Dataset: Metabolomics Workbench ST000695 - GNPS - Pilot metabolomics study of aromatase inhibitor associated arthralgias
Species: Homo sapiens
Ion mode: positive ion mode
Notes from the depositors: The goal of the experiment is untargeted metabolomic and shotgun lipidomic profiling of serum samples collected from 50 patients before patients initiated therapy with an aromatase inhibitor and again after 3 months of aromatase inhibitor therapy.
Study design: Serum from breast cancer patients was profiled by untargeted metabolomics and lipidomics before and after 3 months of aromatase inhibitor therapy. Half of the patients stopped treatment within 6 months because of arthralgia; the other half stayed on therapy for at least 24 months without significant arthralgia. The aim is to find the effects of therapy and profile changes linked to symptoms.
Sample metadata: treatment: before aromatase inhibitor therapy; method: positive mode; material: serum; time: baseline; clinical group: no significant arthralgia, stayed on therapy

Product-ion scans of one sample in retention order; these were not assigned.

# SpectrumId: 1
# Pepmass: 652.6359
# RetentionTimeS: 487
#peak_mz,Abundance
59.064,0.11
195.029,0.01
236.242,0.02
337.274,0.12
339.288,0.05
353.265,0.02
355.284,0.03
355.322,0.13
379.274,0.03
558.572,0.01
576.570,0.04
616.615,0.02
617.546,0.57
634.606,0.12
635.422,0.02
635.541,0.01
635.587,0.01
652.629,1.00
END

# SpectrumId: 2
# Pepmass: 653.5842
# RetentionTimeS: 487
#peak_mz,Abundance
59.063,0.20
195.039,0.02
236.240,0.01
337.279,0.02
355.319,0.01
355.339,0.01
356.322,0.04
459.230,0.01
459.363,0.01
556.479,0.02
577.563,0.02
618.557,0.20
618.637,0.01
635.629,0.02
653.583,1.00
END

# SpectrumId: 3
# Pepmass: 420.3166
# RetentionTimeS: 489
#peak_mz,Abundance
59.063,0.07
111.008,0.05
129.017,0.16
139.002,0.14
149.025,0.04
150.025,0.04
157.014,0.14
162.949,0.08
171.135,0.08
185.081,0.25
213.077,0.13
217.041,0.07
259.153,0.14
264.277,0.11
266.952,0.05
269.138,0.05
273.096,0.05
294.975,0.04
310.970,0.03
313.001,0.06
325.044,0.19
329.160,0.41
361.234,0.05
367.338,0.06
403.231,0.22
403.363,0.06
411.315,0.22
420.319,1.00
END

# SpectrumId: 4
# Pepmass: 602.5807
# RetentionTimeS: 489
#peak_mz,Abundance
81.066,0.01
236.240,0.06
250.254,0.10
262.255,0.47
280.275,0.08
297.277,0.03
335.180,0.03
567.515,0.03
567.533,0.07
584.571,0.06
602.585,1.00
END

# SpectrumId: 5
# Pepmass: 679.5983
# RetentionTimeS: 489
#peak_mz,Abundance
59.063,0.29
263.250,0.01
621.602,0.01
679.598,1.00
END

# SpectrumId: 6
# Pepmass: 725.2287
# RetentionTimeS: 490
#peak_mz,Abundance
59.062,0.17
427.010,0.31
578.528,0.17
603.034,0.25
621.027,0.09
621.047,0.26
643.532,0.12
667.230,0.09
725.224,1.00
END

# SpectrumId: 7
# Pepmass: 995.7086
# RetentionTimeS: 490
#peak_mz,Abundance
184.073,0.13
801.682,1.00
995.711,0.22
END

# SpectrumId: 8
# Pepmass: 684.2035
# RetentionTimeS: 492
#peak_mz,Abundance
73.049,0.01
147.067,0.01
195.035,0.01
207.033,0.03
221.082,0.05
266.999,0.04
281.049,0.02
285.025,0.01
295.099,0.02
341.018,0.15
355.069,0.08
359.039,0.01
400.990,0.01
425.320,0.02
429.088,0.21
489.955,0.02
563.071,0.01
626.008,0.02
629.985,0.01
667.167,0.01
684.201,1.00
END

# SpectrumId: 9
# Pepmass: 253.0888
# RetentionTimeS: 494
#peak_mz,Abundance
59.063,0.40
88.938,0.02
114.953,0.02
116.968,0.67
134.978,0.05
195.036,1.00
253.089,0.11
END

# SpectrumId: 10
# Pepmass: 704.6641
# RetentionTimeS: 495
#peak_mz,Abundance
59.063,0.10
155.107,0.01
184.073,0.09
185.073,0.01
283.266,0.01
369.347,0.02
370.359,0.01
628.603,0.05
644.541,0.01
669.534,0.02
702.320,0.03
704.665,1.00
END

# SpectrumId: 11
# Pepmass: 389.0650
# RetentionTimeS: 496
#peak_mz,Abundance
116.968,0.28
134.978,0.04
195.035,1.00
371.053,0.21
389.064,0.07
END

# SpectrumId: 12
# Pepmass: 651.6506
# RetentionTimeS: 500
#peak_mz,Abundance
59.062,0.10
195.034,0.05
253.089,0.01
283.275,0.02
310.306,0.03
457.289,0.01
593.595,0.09
616.440,0.01
633.621,0.05
651.651,1.00
END

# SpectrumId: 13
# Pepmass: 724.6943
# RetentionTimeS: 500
#peak_mz,Abundance
59.063,0.10
165.087,0.01
361.268,0.03
369.348,0.03
372.363,0.03
451.337,0.03
489.305,0.02
530.327,0.03
530.416,0.04
549.486,0.04
577.522,0.03
577.537,0.03
664.443,0.02
666.644,0.09
689.489,0.02
707.516,0.02
724.686,1.00
END

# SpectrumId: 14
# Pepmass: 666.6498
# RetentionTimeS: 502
#peak_mz,Abundance
59.062,0.07
282.282,0.02
311.295,0.07
318.301,0.02
337.273,0.17
339.291,0.04
369.335,0.27
590.581,0.03
630.620,0.04
631.567,1.00
648.626,0.32
649.304,0.03
649.571,0.07
END

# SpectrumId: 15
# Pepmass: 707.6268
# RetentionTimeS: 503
#peak_mz,Abundance
59.063,0.29
184.072,0.16
195.035,0.14
513.454,0.24
513.474,0.08
649.631,0.09
707.628,1.00
END

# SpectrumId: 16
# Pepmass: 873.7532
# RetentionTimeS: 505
#peak_mz,Abundance
184.074,0.17
815.702,1.00
873.754,0.14
END

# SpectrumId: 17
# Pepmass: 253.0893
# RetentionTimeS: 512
#peak_mz,Abundance
59.063,0.48
88.937,0.03
114.954,0.02
116.968,0.76
134.979,0.07
152.991,0.03
195.037,1.00
253.090,0.09
END

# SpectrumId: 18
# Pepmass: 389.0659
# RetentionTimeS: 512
#peak_mz,Abundance
116.968,0.26
134.979,0.04
195.036,1.00
371.055,0.20
389.065,0.07
END

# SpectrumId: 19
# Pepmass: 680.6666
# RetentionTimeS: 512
#peak_mz,Abundance
59.063,0.13
236.244,0.01
264.272,0.02
369.352,0.01
381.308,0.01
383.318,0.01
439.208,0.01
486.959,0.01
495.265,0.05
551.330,0.05
575.502,0.01
586.600,0.01
604.595,0.03
604.620,0.01
607.387,0.06
621.043,0.01
622.600,0.01
622.632,0.01
662.640,0.03
663.450,0.23
678.515,0.01
680.668,1.00
END

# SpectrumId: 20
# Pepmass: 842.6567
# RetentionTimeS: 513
#peak_mz,Abundance
116.967,0.04
125.004,0.02
184.073,0.49
185.077,0.05
195.036,1.00
217.018,0.03
264.268,0.05
630.618,0.06
630.641,0.02
644.624,0.03
648.541,0.04
662.633,0.02
784.582,0.11
824.688,0.13
842.644,0.73
END

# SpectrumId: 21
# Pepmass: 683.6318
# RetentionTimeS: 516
#peak_mz,Abundance
59.062,0.24
60.069,0.01
116.971,0.01
187.106,0.01
384.261,0.01
489.401,0.01
604.586,0.05
604.606,0.07
610.393,0.01
644.596,0.04
666.432,0.04
666.469,0.06
683.623,1.00
END

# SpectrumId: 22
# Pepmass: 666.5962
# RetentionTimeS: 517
#peak_mz,Abundance
59.062,0.03
311.294,0.03
339.287,0.13
367.321,0.15
369.353,0.06
618.619,0.06
621.318,0.02
630.612,0.05
631.565,1.00
648.620,0.08
648.643,0.02
649.518,0.04
649.570,0.07
END

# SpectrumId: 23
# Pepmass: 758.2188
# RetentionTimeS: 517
#peak_mz,Abundance
147.066,0.02
184.073,0.03
207.033,0.01
221.084,0.03
225.041,0.01
266.999,0.01
281.051,0.14
295.098,0.01
299.063,0.02
326.968,0.01
341.020,0.07
355.069,0.06
359.032,0.01
369.118,0.01
415.037,0.06
429.090,0.09
474.998,0.01
475.017,0.01
503.106,0.12
741.188,0.01
755.784,0.01
758.222,1.00
END

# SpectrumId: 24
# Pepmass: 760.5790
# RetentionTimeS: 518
#peak_mz,Abundance
147.063,0.01
184.074,0.22
185.078,0.01
207.032,0.01
221.085,0.02
223.078,0.01
281.051,0.09
282.051,0.04
283.049,0.05
295.109,0.01
299.059,0.01
326.975,0.02
341.018,0.04
342.019,0.03
343.018,0.03
355.069,0.02
356.067,0.02
357.066,0.03
415.037,0.03
416.032,0.02
417.033,0.04
429.089,0.04
430.093,0.03
431.089,0.05
503.105,0.02
504.111,0.02
505.105,0.09
760.585,1.00
END

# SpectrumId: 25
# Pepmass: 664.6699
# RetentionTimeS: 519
#peak_mz,Abundance
59.063,0.12
278.284,0.10
279.288,0.16
280.291,0.08
296.304,0.03
297.304,0.03
369.353,0.06
377.250,0.02
496.263,0.05
552.330,0.03
608.395,0.03
616.628,0.05
628.630,0.07
629.538,0.09
645.633,0.03
646.584,0.02
646.640,0.87
647.541,0.08
647.571,0.03
647.665,0.06
662.539,0.03
664.666,1.00
END

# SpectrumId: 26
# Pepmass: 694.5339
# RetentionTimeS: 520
#peak_mz,Abundance
59.063,0.05
262.250,0.02
369.353,0.11
579.536,1.00
631.623,0.04
631.645,0.02
649.641,0.05
676.655,0.05
694.539,0.21
END

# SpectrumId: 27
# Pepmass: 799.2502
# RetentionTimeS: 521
#peak_mz,Abundance
59.063,0.05
184.073,0.06
217.018,0.58
393.031,0.03
411.047,1.00
587.049,0.02
587.069,0.04
605.076,0.32
799.247,0.60
END

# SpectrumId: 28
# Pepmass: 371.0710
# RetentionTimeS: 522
#peak_mz,Abundance
59.063,0.23
116.969,0.37
118.985,0.03
134.979,0.08
165.859,0.03
184.858,0.08
195.036,1.00
232.983,0.08
268.956,0.19
310.872,0.07
310.991,0.05
311.004,0.04
329.001,0.14
329.013,0.05
353.056,0.26
354.365,0.04
END

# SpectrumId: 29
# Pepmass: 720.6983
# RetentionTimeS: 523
#peak_mz,Abundance
59.063,0.09
184.073,0.01
278.286,0.01
283.259,0.01
337.264,0.01
369.349,0.06
579.533,0.14
605.550,0.01
644.621,0.01
685.579,0.01
703.539,0.01
703.572,0.01
703.617,0.01
720.696,1.00
END

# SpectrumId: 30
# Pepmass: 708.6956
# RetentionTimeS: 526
#peak_mz,Abundance
59.064,0.12
233.190,0.01
495.252,0.01
495.271,0.04
551.321,0.02
551.347,0.01
607.387,0.05
607.410,0.01
630.967,0.01
645.631,0.09
650.608,0.01
658.602,0.09
658.626,0.01
663.455,0.23
663.651,0.04
667.234,0.13
667.280,0.01
667.336,0.15
667.354,0.09
673.527,0.02
673.599,0.03
690.656,0.01
691.478,0.07
691.669,0.02
708.697,1.00
END

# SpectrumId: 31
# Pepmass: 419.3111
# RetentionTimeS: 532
#peak_mz,Abundance
57.073,0.11
59.063,0.06
71.087,0.17
85.103,0.14
116.968,0.05
121.031,0.08
127.150,0.19
134.978,0.05
149.023,1.00
195.036,0.24
275.165,0.24
293.177,0.17
314.987,0.47
338.985,0.11
358.929,0.03
358.948,0.09
359.072,0.06
363.175,0.09
419.310,0.60
END

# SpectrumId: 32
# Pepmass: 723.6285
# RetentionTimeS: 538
#peak_mz,Abundance
59.063,0.09
217.015,0.02
335.215,0.04
369.348,0.09
370.352,0.05
580.366,0.11
632.637,0.13
650.642,0.16
663.429,0.03
682.327,0.03
688.441,0.03
706.502,1.00
723.619,0.41
END

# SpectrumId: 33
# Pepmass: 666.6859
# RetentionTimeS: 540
#peak_mz,Abundance
59.063,0.09
135.112,0.01
151.147,0.01
161.138,0.01
195.032,0.02
203.181,0.01
253.282,0.01
264.267,0.06
268.295,0.01
279.294,0.02
281.201,0.01
298.317,0.01
311.253,0.01
311.288,0.04
311.307,0.01
326.232,0.01
369.349,0.25
590.612,0.02
608.607,0.01
621.311,0.05
631.420,0.04
631.516,0.02
631.555,0.02
631.587,0.01
648.648,0.29
649.287,0.01
649.309,0.03
666.680,1.00
END

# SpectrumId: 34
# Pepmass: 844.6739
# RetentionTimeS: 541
#peak_mz,Abundance
116.967,0.03
184.073,0.11
195.036,0.66
632.628,0.02
786.603,0.12
827.639,0.01
844.675,1.00
END

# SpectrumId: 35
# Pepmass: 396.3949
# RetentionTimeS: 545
#peak_mz,Abundance
55.056,0.03
57.074,0.03
59.063,1.00
87.046,0.04
101.061,0.30
113.134,0.03
115.077,0.04
119.072,0.03
149.024,0.75
159.069,0.04
159.104,0.04
173.117,0.03
195.039,0.03
206.900,0.02
231.163,0.03
249.086,0.04
261.148,0.06
261.164,0.04
269.225,0.02
351.244,0.11
361.226,0.11
361.297,0.03
379.214,0.37
379.234,0.08
379.254,0.15
379.314,0.06
396.395,0.32
END

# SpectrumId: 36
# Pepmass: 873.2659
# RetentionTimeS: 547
#peak_mz,Abundance
59.063,0.07
184.073,0.21
195.035,0.14
411.038,0.01
672.506,0.03
814.608,0.04
873.266,1.00
END

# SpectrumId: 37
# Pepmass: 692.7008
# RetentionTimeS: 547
#peak_mz,Abundance
59.064,0.11
195.032,0.03
278.283,0.02
347.178,0.07
348.187,0.11
356.977,0.04
369.350,0.10
371.351,0.04
403.243,0.15
459.304,0.11
634.643,0.04
634.653,0.08
639.431,0.02
657.548,0.02
657.579,0.09
657.652,0.08
674.689,0.02
692.706,1.00
END

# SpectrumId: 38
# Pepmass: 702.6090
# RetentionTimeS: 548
#peak_mz,Abundance
59.064,0.02
135.112,0.01
147.115,0.02
161.131,0.07
179.175,0.02
184.075,0.02
243.204,0.02
317.210,0.16
355.080,0.07
369.351,0.61
685.547,0.26
685.576,0.03
702.619,1.00
END

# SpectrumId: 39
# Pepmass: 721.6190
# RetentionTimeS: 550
#peak_mz,Abundance
59.062,0.21
184.072,0.05
365.311,0.03
369.358,0.06
370.357,0.03
451.222,0.02
580.513,0.04
580.532,0.13
658.646,0.01
676.673,0.03
686.617,0.09
721.624,1.00
END

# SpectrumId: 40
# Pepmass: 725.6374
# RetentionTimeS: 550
#peak_mz,Abundance
59.062,0.13
195.034,0.01
319.225,0.01
361.282,0.01
542.495,0.02
582.489,0.01
646.666,0.02
649.655,0.04
666.464,0.01
666.494,0.02
667.235,0.03
690.649,0.05
690.662,0.01
708.530,0.01
723.197,0.01
725.637,1.00
END

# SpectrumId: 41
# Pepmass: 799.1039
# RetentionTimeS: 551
#peak_mz,Abundance
217.018,0.52
262.254,0.05
393.044,0.04
411.047,1.00
500.477,0.03
587.038,0.03
587.069,0.04
597.487,0.03
605.077,0.32
780.718,0.16
799.108,0.17
END

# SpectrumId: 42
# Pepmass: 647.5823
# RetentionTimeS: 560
#peak_mz,Abundance
95.086,0.01
109.100,0.01
135.118,0.01
147.120,0.01
161.130,0.01
195.036,0.01
205.196,0.01
215.175,0.01
233.223,0.01
257.235,0.01
275.210,0.01
279.232,0.06
291.106,0.01
329.238,0.01
359.295,0.03
367.308,0.01
367.332,0.03
369.353,0.18
371.307,0.02
371.363,0.01
441.291,0.01
463.430,0.01
477.451,0.01
535.443,0.02
549.452,0.01
591.511,0.01
645.481,0.01
647.576,1.00
END

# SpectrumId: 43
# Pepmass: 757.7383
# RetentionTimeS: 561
#peak_mz,Abundance
83.089,0.01
100.112,0.31
184.073,0.06
237.083,0.01
337.239,0.10
338.255,0.03
355.256,0.05
356.261,0.03
397.293,0.01
398.284,0.01
398.307,0.01
416.308,0.01
696.572,0.04
697.592,0.28
699.507,0.01
740.551,0.01
755.328,0.01
757.740,1.00
END

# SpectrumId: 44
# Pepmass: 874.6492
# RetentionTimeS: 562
#peak_mz,Abundance
195.036,0.03
217.017,0.31
680.618,0.78
857.669,0.02
874.654,1.00
END

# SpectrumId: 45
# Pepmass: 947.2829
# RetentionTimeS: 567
#peak_mz,Abundance
59.063,0.04
100.118,0.01
195.038,0.01
267.178,0.01
503.381,0.01
635.519,0.05
737.275,0.02
753.270,0.02
809.569,0.02
928.899,0.05
929.679,0.01
947.282,1.00
END

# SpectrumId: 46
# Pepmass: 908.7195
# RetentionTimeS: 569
#peak_mz,Abundance
184.072,0.10
311.259,0.07
313.268,0.05
337.273,0.07
339.286,0.11
430.085,0.04
547.467,0.06
563.471,0.03
571.467,0.05
573.488,0.53
575.482,0.05
577.519,0.03
595.474,0.13
597.489,1.00
599.507,0.78
601.523,0.11
609.467,0.04
611.483,0.05
613.474,0.05
613.487,0.06
621.486,0.29
623.486,0.04
623.508,0.09
625.516,0.05
649.518,0.35
813.364,0.04
891.708,0.60
905.830,0.08
END

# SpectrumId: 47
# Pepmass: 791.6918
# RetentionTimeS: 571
#peak_mz,Abundance
59.063,0.05
184.075,0.10
195.032,0.01
195.055,0.01
461.367,0.02
491.379,0.01
492.429,0.02
493.381,0.01
495.433,0.04
497.439,0.01
517.416,0.01
520.445,0.03
574.485,0.05
575.472,0.02
575.486,0.02
576.505,0.04
602.516,0.02
674.684,0.02
732.514,0.01
733.594,0.01
773.542,0.03
773.572,0.02
773.595,0.01
773.666,0.01
774.591,0.03
774.634,0.01
774.702,0.01
791.691,1.00
END

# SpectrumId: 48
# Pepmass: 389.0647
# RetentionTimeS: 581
#peak_mz,Abundance
116.968,0.27
134.979,0.04
195.036,1.00
329.009,0.02
371.054,0.19
389.063,0.07
END

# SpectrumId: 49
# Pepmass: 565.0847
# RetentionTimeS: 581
#peak_mz,Abundance
116.968,0.03
195.035,0.22
268.950,0.03
295.001,0.02
310.996,0.05
329.007,0.11
353.041,0.04
371.053,1.00
565.088,0.10
END

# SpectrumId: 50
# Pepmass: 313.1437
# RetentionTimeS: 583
#peak_mz,Abundance
59.060,0.03
65.039,0.05
91.056,1.00
121.097,0.04
149.024,0.77
149.034,0.18
167.847,0.03
175.104,0.09
205.084,0.45
253.044,0.14
296.195,0.11
296.209,0.04
313.146,0.22
END

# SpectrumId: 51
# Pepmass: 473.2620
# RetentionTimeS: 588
#peak_mz,Abundance
59.067,0.17
116.972,0.32
195.037,1.00
237.085,0.66
279.089,0.30
279.105,0.07
455.375,0.03
473.264,0.72
END
